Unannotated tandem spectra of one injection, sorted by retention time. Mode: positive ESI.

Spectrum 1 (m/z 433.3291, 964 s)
85.0671	52
99.1029	18
127.0469	81
141.0713	87
149.0079	26
275.0611	97
287.1991	4
289.0974	100
293.1893	33
307.1902	24
320.9543	7
323.0216	4
345.1858	8
373.0604	11
375.2406	6
397.3149	6
415.2851	29
416.1982	20

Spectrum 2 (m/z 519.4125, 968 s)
327.2654	8
357.2119	7
361.2061	9
387.3220	8
389.3484	7
391.2700	8
431.3658	15
434.1430	7
437.4679	7
445.2978	13
459.2784	24
460.1413	9
461.3218	40
474.4193	8
487.3876	8
501.4177	100
502.4125	24
510.9210	8

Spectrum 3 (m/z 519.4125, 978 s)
263.2610	10
313.1184	11
387.1150	9
389.2600	7
393.0187	7
405.1755	8
417.2939	8
419.2354	9
434.1531	13
435.1729	7
445.3200	13
459.2042	41
461.1542	28
475.4891	8
483.2990	7
501.3747	100
502.3382	19
513.7433	12

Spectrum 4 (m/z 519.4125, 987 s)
255.1132	12
293.1693	8
311.1330	9
327.2729	8
371.2369	9
387.2477	11
431.3318	14
434.1598	16
445.1086	14
459.2259	31
460.1169	8
461.2507	31
462.2372	11
475.3974	14
483.2801	14
501.3437	100
502.2212	28
513.7994	16

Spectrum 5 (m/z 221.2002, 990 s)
109.0041	3
111.0435	3
113.0935	13
123.0746	12
124.9663	6
133.0417	6
135.0809	5
151.1265	5
159.0997	3
161.1326	18
161.9707	3
165.0925	8
175.1779	14
178.1172	6
179.0294	9
193.1100	12
203.0806	100
204.1528	9

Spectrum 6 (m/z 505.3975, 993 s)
375.2960	17
387.2554	11
420.1906	19
421.1230	10
431.3527	15
443.3225	9
445.2740	38
446.3360	11
447.3130	33
459.3542	13
461.3011	9
469.4523	11
470.2463	9
487.2937	100
488.2784	51
496.8998	73
497.5107	42
499.4495	8

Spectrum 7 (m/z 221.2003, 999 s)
111.1102	6
113.1426	5
133.0280	3
139.0998	5
147.1204	8
149.0248	3
151.0836	5
161.1667	18
162.1139	6
163.0061	17
165.0764	18
175.1405	17
176.9765	3
179.1233	7
180.0763	5
193.2019	15
203.1431	100
204.1877	3

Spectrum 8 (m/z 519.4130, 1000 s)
313.2835	7
387.2808	13
419.3132	8
421.2793	7
429.4309	8
431.2940	10
435.2108	10
443.4073	10
445.3778	10
456.2942	9
457.4448	7
459.1706	24
461.2533	35
475.2180	10
483.4666	11
501.4630	100
502.3427	23
511.1521	9

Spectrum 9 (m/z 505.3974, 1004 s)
123.1673	7
283.2087	10
285.0703	8
305.1788	7
375.2264	7
405.2818	8
417.3034	14
420.3167	10
421.2336	15
433.3316	7
445.1405	28
447.4350	24
461.1724	11
469.3831	11
470.7138	7
487.3751	79
488.3135	44
497.1486	100

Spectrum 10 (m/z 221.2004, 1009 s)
109.0500	3
111.0238	4
113.1425	4
125.0800	5
132.9361	3
149.0747	6
151.0821	7
161.0682	14
162.0788	5
163.0884	23
164.1161	4
165.1077	20
175.0969	25
179.1225	16
180.0214	3
193.2301	17
203.1321	100
204.1374	3

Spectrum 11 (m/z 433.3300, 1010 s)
85.0771	47
99.0233	17
127.1332	77
141.0586	95
148.9641	28
275.2196	97
289.0699	100
293.1785	26
307.1508	30
321.0391	6
323.0132	5
345.1385	5
373.2910	13
375.1064	12
389.1995	7
397.2833	9
415.2697	36
416.3095	35

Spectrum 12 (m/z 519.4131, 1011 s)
291.1357	9
387.3258	30
389.4707	15
403.2483	11
405.3748	12
429.3188	11
431.2941	17
437.1979	10
457.4063	15
459.1958	41
461.3406	45
475.1738	23
483.2969	12
484.3318	9
489.2039	10
500.7665	11
501.4168	100
502.4402	40

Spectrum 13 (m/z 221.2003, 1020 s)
109.1243	7
113.0631	5
123.1161	6
125.0508	9
133.1088	7
149.1599	8
150.1824	6
159.0997	5
161.0746	22
162.0477	10
163.0964	14
165.1560	9
175.0821	25
179.0363	16
193.0905	9
203.0364	100
203.9398	9
207.1148	5

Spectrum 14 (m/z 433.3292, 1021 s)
85.0816	38
99.0773	21
127.0234	73
141.0090	84
149.0040	25
275.0504	100
289.0274	90
293.1837	28
307.1183	27
320.9692	9
322.9501	6
345.1568	4
347.9547	4
373.0965	10
375.2013	6
389.1306	4
415.2079	22
416.1737	24

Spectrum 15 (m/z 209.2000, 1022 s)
100.1310	8
108.9973	6
113.0822	6
124.0112	3
135.0513	8
138.9015	9
149.0334	38
151.0274	12
152.0904	17
153.1157	5
163.0912	9
164.9593	4
167.0593	36
177.1013	4
181.2323	6
182.1782	23
191.0336	100
192.2260	4

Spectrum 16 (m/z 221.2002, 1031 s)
113.1357	6
120.9713	12
122.1573	6
123.0718	18
125.0545	14
137.1340	16
147.0949	8
161.0945	40
162.0350	13
162.9625	40
165.1258	19
175.1899	33
177.0791	19
178.1014	9
179.0518	31
193.1275	25
203.1944	100
204.0565	8

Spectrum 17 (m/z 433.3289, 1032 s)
85.0660	45
99.1021	21
126.9976	69
141.0112	92
148.9168	23
275.0405	99
289.0380	100
293.0695	31
307.0592	32
321.0237	6
322.8802	5
373.1232	10
375.0897	7
387.2735	4
397.1908	7
398.2133	4
415.2526	29
416.2231	19

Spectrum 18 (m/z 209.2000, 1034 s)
95.1300	4
100.0423	9
113.0662	5
121.0310	6
133.1511	4
135.1367	8
139.1405	12
148.9840	44
151.0507	19
152.1219	12
153.0590	8
163.0825	8
167.1367	37
173.0566	4
177.0830	4
181.1279	5
182.2002	44
191.0257	100

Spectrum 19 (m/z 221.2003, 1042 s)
109.0450	10
113.0527	13
123.1172	10
124.9314	14
133.1503	6
136.1512	5
159.1666	13
161.0034	21
163.0445	14
165.1658	12
175.1983	17
178.0697	5
179.1100	16
185.1623	8
193.0309	21
203.1259	100
204.0004	12
206.1179	7

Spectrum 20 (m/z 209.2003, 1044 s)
99.9751	8
109.0653	5
113.0767	7
121.1604	5
135.1113	5
139.0575	10
148.9544	46
151.0823	11
152.0637	10
153.0535	12
162.9025	11
165.0453	9
166.9409	52
181.1367	9
182.2284	33
190.1514	4
191.0231	100
192.1030	9

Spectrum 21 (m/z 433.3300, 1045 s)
85.0560	61
99.0964	22
127.0444	90
141.0752	89
148.9999	40
275.2121	94
287.1510	5
289.0931	100
293.2754	38
307.2116	24
321.0936	7
345.2281	5
373.1789	11
375.3514	9
387.3915	7
389.1775	6
415.3284	42
416.3542	36

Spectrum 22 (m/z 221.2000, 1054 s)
83.0518	6
123.1090	12
124.9843	11
133.0533	7
136.1164	9
137.0562	10
149.1040	8
161.0873	19
163.0948	20
164.0821	14
175.1009	48
176.1730	7
179.1606	20
179.8500	6
185.1161	11
193.0269	28
203.1053	100
203.8773	13

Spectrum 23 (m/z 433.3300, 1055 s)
85.0716	43
99.0486	20
127.0382	71
141.0356	85
148.9391	22
275.0847	100
286.9323	4
289.0499	81
293.2256	26
307.3102	19
321.0434	6
322.9596	8
373.2630	13
375.1195	6
397.2912	6
415.2852	32
416.2752	24
433.3307	18

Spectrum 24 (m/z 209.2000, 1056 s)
109.1423	3
113.1078	6
121.1042	7
123.1167	3
125.1087	4
131.1429	3
133.0942	3
139.1191	15
149.0450	57
151.1025	12
152.0421	10
153.1198	18
163.1295	12
167.0521	46
173.1215	6
181.0002	10
182.1404	41
191.0597	100

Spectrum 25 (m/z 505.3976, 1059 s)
183.1103	9
209.0449	9
375.1799	11
385.1130	9
417.2385	10
421.0041	11
443.1873	13
445.1172	26
446.1984	16
447.1366	23
461.2750	20
469.4312	10
470.3009	15
471.3434	10
487.3144	100
488.2628	50
496.8229	95
497.4515	41

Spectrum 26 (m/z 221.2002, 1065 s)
127.1371	3
136.1273	8
136.9552	3
149.0838	5
151.0087	3
160.9491	22
161.9041	8
163.1948	17
164.0815	3
165.0782	12
175.1114	30
177.0860	9
179.0438	20
180.1405	5
188.9265	5
193.0718	27
203.1558	100
204.0222	22

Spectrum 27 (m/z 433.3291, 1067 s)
85.0585	49
99.0348	18
127.0349	72
141.0306	76
148.9440	25
275.0846	100
275.7354	4
287.7292	4
289.0986	83
293.1428	29
307.1689	24
320.8825	7
323.0969	4
373.1422	7
375.1234	6
397.3778	5
415.3882	24
416.3351	21

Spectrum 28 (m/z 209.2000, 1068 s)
100.1049	9
121.1086	5
122.9945	5
124.1288	11
135.0776	7
139.1563	10
148.9631	50
151.1659	15
153.0146	13
163.1381	16
165.1306	5
167.0366	35
177.0311	5
181.2263	5
182.1331	22
191.0973	100
192.1329	8
193.1587	3

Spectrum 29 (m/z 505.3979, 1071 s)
283.1379	7
355.2309	8
357.1886	8
401.3479	8
403.3542	7
411.1104	7
417.3246	9
421.0305	15
429.4196	7
445.1566	22
447.1871	19
459.1426	7
461.3601	7
469.3359	13
475.2833	8
487.2842	100
488.2737	38
496.9967	75

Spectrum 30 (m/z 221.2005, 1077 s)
95.1172	7
105.1090	5
109.0371	13
111.0650	9
113.0360	5
122.9950	5
132.8581	11
147.1060	5
159.1797	7
161.1498	24
161.9894	8
163.0832	12
175.0487	32
177.0289	14
179.1210	11
193.1638	21
203.1585	100
204.1254	5

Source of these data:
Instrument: LTQ Velos ETD
Run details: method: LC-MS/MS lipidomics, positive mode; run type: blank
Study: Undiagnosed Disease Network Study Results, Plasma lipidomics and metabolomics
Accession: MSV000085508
